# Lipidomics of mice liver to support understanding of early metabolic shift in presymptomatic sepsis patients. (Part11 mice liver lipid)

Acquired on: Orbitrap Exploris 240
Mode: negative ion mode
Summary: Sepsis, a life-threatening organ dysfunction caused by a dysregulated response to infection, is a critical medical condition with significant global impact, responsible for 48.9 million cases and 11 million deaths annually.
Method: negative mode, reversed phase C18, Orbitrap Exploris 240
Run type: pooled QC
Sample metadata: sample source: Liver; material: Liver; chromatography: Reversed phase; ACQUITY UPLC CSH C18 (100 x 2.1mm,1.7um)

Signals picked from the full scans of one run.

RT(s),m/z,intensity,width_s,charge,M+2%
826,743.139,4.7e6,5,1,55
826,943.203,3.7e6,5,1,46
826,1019.221,3.6e6,4,1,78
826,941.205,3.2e6,5,1,-
826,968.226,2.3e6,4,1,71
826,1217.134,3.1e6,9,1,-
828,664.588,2.9e6,4,1,13
829,638.573,1.5e6,4,1,13
830,965.195,1.1e7,3,1,83
830,1235.144,3.0e6,4,1,-
830,875.145,2.8e6,3,-,-
830,876.145,2.6e6,3,1,51
830,1169.237,1.7e6,4,1,108
830,1091.221,1.5e6,4,1,-
834,690.604,4.1e6,4,1,14
834,664.588,1.9e6,3,1,-
835,743.139,2.0e7,4,1,60
835,875.145,3.6e6,5,1,88
835,1247.309,1.4e8,3,1,-
835,223.028,4.7e7,3,-,-
835,313.078,3.3e7,3,1,13
835,239.060,3.0e7,3,-,-
835,965.195,1.5e7,5,1,86
835,1055.245,1.4e7,4,1,95
835,1239.280,1.3e7,4,1,56
835,202.079,8.9e6,3,1,-
835,1237.281,8.9e6,3,1,-
835,297.047,8.1e6,3,-,-
835,224.027,5.1e6,4,1,-
835,1264.298,4.4e6,4,1,109
835,1317.278,4.3e6,5,1,-
835,241.056,3.8e6,3,-,-
835,203.087,2.4e6,3,-,-
835,1315.294,2.1e6,4,1,-
835,298.047,1.9e6,3,-,-
835,951.233,1.9e6,3,1,79
835,1037.235,1.5e6,3,1,86
836,1025.161,1.2e7,4,1,102
836,567.088,6.9e6,3,1,34
836,225.025,4.3e6,3,-,-
836,387.097,3.9e6,3,1,15
836,240.058,3.8e6,3,1,-
836,1097.201,2.2e6,5,1,-
836,1293.198,1.6e6,4,1,82
837,1115.212,2.6e7,5,1,100
837,845.674,2.1e6,4,1,-
837,1204.175,1.8e6,7,1,71
838,1267.224,1.5e6,16,-,-
839,1277.101,1.8e6,6,1,-
841,1055.245,1.1e7,5,1,95
841,1085.129,4.9e6,8,1,107
841,461.116,4.1e6,4,1,22
841,1157.167,3.4e6,8,1,102
841,507.121,1.8e6,4,1,26
842,1093.221,2.6e6,5,1,46
842,1091.222,1.8e6,5,1,-
843,1169.237,2.1e6,5,1,103
843,789.144,1.5e6,5,1,64
847,1025.162,7.8e6,7,1,99
850,1205.261,3.3e6,10,1,-
851,743.139,3.1e6,5,1,58
852,1313.298,9.1e6,4,1,65
852,1311.299,5.8e6,4,1,-
852,224.027,5.2e6,3,1,-
852,202.079,5.0e6,4,1,-
852,1338.319,3.2e6,4,1,-
852,240.058,2.6e6,4,-,-
852,241.056,2.0e6,3,-,-
852,1025.251,1.7e6,3,1,99
852,1321.329,9.9e7,4,1,-
852,223.028,4.0e7,3,-,-
852,239.060,2.0e7,4,-,-
852,313.078,1.9e7,4,1,14
852,297.047,6.4e6,3,-,-
852,1391.299,4.2e6,6,1,-
852,225.025,3.5e6,4,-,-
852,859.690,3.4e6,5,1,17
852,387.097,3.4e6,3,1,14
852,1390.314,2.4e6,5,-,-
858,1258.288,1.9e6,5,1,62
858,1257.288,1.5e6,5,-,-
862,692.620,2.0e7,4,1,16
862,682.591,5.1e6,4,1,40
862,709.610,3.2e6,4,1,15
862,760.607,1.7e6,4,1,11
864,666.604,5.1e6,4,1,14
866,1307.186,1.9e6,20,1,-
866,1188.251,1.8e6,3,1,95
866,1098.202,1.6e6,4,1,75
866,1247.218,3.3e6,13,1,-
867,1395.348,6.5e7,3,1,-
867,223.028,3.8e7,3,-,-
867,239.060,1.8e7,4,-,-
867,313.078,9.9e6,4,1,12
867,1387.318,7.2e6,4,1,63
867,224.027,4.4e6,3,1,10
867,297.047,4.0e6,4,-,-
867,1385.320,3.9e6,4,1,-
867,1219.134,3.8e6,9,1,46
867,225.025,3.6e6,4,-,-
867,202.079,3.1e6,5,1,-
867,1465.320,2.9e6,5,1,-
867,1412.335,2.5e6,5,1,-
867,240.059,2.2e6,4,1,-
867,241.057,1.7e6,4,-,-
874,1158.168,2.9e6,7,-,-
874,1160.166,2.0e6,7,1,33
875,1234.258,1.8e6,4,1,68
880,223.028,2.3e7,3,-,-
880,239.060,1.0e7,3,-,-
880,313.078,6.6e6,3,1,13
880,1460.338,3.5e6,4,1,-
880,224.027,3.0e6,3,1,5
880,297.047,2.8e6,3,-,-
880,1459.337,2.4e6,4,-,-
880,1486.353,1.7e6,4,1,-
881,1469.367,3.5e7,3,1,-
881,225.025,2.3e6,3,-,-
881,202.079,2.2e6,4,1,-
881,1217.134,1.6e6,5,1,-
890,1188.251,2.3e6,6,1,70
890,1187.251,1.9e6,6,-,-
892,1157.168,3.5e6,6,1,-
892,223.028,1.1e7,3,-,-
892,239.060,3.8e6,4,-,-
892,313.078,3.1e6,3,1,13
892,297.047,1.9e6,3,-,-
892,224.027,1.6e6,3,1,6
894,694.635,2.6e6,4,1,17
904,223.028,7.2e6,4,-,-
904,239.060,2.1e6,4,-,-
904,313.078,1.7e6,4,1,12
913,1447.965,2.7e6,5,1,45
915,223.028,4.7e6,4,-,-
915,239.060,1.5e6,4,-,-
925,223.028,2.6e6,4,-,-
934,223.028,1.6e6,4,-,-
1261,316.948,3.1e6,8,1,3
1261,452.922,2.3e6,7,1,3
1261,588.897,2.3e6,6,1,5
1261,520.910,2.2e6,6,1,4
1261,656.885,1.7e6,6,1,5
1262,248.960,3.0e6,10,1,-
1262,384.935,2.0e6,7,1,4
1270,249.978,2.3e6,3,-,-
1270,235.926,1.6e6,3,-,-
